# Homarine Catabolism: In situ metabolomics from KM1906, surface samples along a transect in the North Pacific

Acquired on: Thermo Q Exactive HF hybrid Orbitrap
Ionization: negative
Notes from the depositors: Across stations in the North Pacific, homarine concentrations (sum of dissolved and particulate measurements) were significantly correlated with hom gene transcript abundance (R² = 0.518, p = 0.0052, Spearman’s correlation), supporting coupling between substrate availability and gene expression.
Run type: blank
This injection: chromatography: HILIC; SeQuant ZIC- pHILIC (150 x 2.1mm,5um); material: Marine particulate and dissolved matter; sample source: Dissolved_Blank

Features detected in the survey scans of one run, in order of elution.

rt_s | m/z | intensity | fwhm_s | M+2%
1288 | 272.884 | 5.4e4 | 8 | -
1290 | 184.937 | 4.2e4 | 7 | -
1291 | 117.091 | 6.5e4 | 26 | -
1291 | 314.887 | 5.9e4 | 7 | -
1291 | 96.987 | 4.8e4 | 10 | -
1294 | 498.830 | 4.1e4 | 15 | -
1295 | 212.235 | 2.3e5 | 8 | -
1295 | 165.019 | 6.9e4 | 17 | -
1295 | 165.078 | 6.8e4 | 6 | -
1295 | 147.030 | 6.6e4 | 13 | -
1295 | 101.035 | 5.5e4 | 8 | -
1295 | 123.788 | 5.4e4 | 11 | -
1295 | 225.089 | 5.4e4 | 12 | -
1295 | 142.040 | 6.8e4 | 17 | -
1295 | 127.039 | 5.5e4 | 6 | -
1296 | 211.912 | 2.8e5 | 9 | -
1296 | 93.018 | 8.1e4 | 10 | -
1296 | 115.003 | 7.8e4 | 16 | -
1296 | 137.046 | 7.1e4 | 24 | -
1296 | 61.970 | 6.6e4 | 7 | -
1296 | 174.962 | 6.5e4 | 22 | -
1296 | 322.886 | 5.2e4 | 12 | -
1296 | 146.024 | 4.9e4 | 11 | -
1297 | 68.024 | 6.4e4 | 6 | -
1297 | 310.878 | 6.2e4 | 14 | -
1297 | 146.097 | 5.7e4 | 16 | -
1298 | 61.036 | 7.6e4 | 22 | -
1298 | 113.023 | 6.0e4 | 11 | -
1299 | 140.977 | 5.9e4 | 17 | -
1299 | 158.016 | 5.1e4 | 19 | -
1300 | 76.987 | 1.2e5 | 13 | -
1300 | 115.014 | 5.0e4 | 8 | -
1301 | 201.078 | 1.6e5 | 13 | -
1301 | 110.024 | 8.4e4 | 14 | -
1301 | 146.055 | 8.3e4 | 6 | -
1301 | 153.030 | 7.4e4 | 6 | -
1301 | 135.035 | 6.5e4 | 42 | -
1301 | 228.089 | 5.9e4 | 6 | -
1301 | 132.019 | 5.0e4 | 14 | -
1301 | 162.078 | 4.8e4 | 12 | -
1302 | 203.093 | 8.5e4 | 16 | -
1302 | 119.060 | 6.6e4 | 9 | -
1302 | 92.032 | 6.5e4 | 14 | -
1302 | 177.041 | 6.2e4 | 11 | -
1302 | 156.908 | 6.0e4 | 12 | -
1302 | 157.086 | 5.8e4 | 12 | -
1302 | 414.846 | 5.3e4 | 10 | -
1302 | 141.055 | 3.8e4 | 7 | -
1303 | 61.003 | 5.7e4 | 6 | -
1303 | 170.027 | 5.0e4 | 7 | -
1304 | 224.916 | 9.3e4 | 40 | -
1304 | 151.062 | 8.5e4 | 21 | -
1304 | 176.046 | 7.6e4 | 12 | -
1304 | 87.019 | 6.7e4 | 22 | -
1305 | 133.059 | 7.9e4 | 20 | -
1305 | 158.943 | 7.1e4 | 14 | -
1305 | 78.966 | 6.8e4 | 4 | -
1305 | 77.968 | 5.4e4 | 10 | -
1306 | 116.034 | 7.6e4 | 7 | -
1306 | 246.930 | 7.5e4 | 12 | -
1306 | 183.067 | 6.6e4 | 17 | -
1306 | 174.078 | 6.4e4 | 14 | -
1306 | 141.030 | 5.9e4 | 14 | -
1307 | 212.240 | 7.7e4 | 8 | -
1307 | 283.630 | 6.8e4 | 97 | -
1307 | 256.915 | 5.1e4 | 7 | -
1308 | 140.965 | 5.9e4 | 6 | -
1308 | 498.830 | 5.2e4 | 10 | -
1308 | 169.086 | 5.0e4 | 6 | -
1309 | 176.082 | 5.7e4 | 12 | -
1310 | 178.934 | 5.3e4 | 17 | -
1310 | 172.051 | 5.3e4 | 10 | -
1310 | 162.030 | 5.1e4 | 14 | -
1310 | 149.035 | 5.0e4 | 8 | -
1311 | 314.886 | 5.9e4 | 9 | -
1311 | 123.788 | 3.9e4 | 12 | -
1312 | 313.931 | 6.5e4 | 10 | -
1313 | 108.039 | 6.3e4 | 5 | -
1314 | 235.122 | 5.6e4 | 18 | -
1314 | 93.000 | 4.4e4 | 6 | -
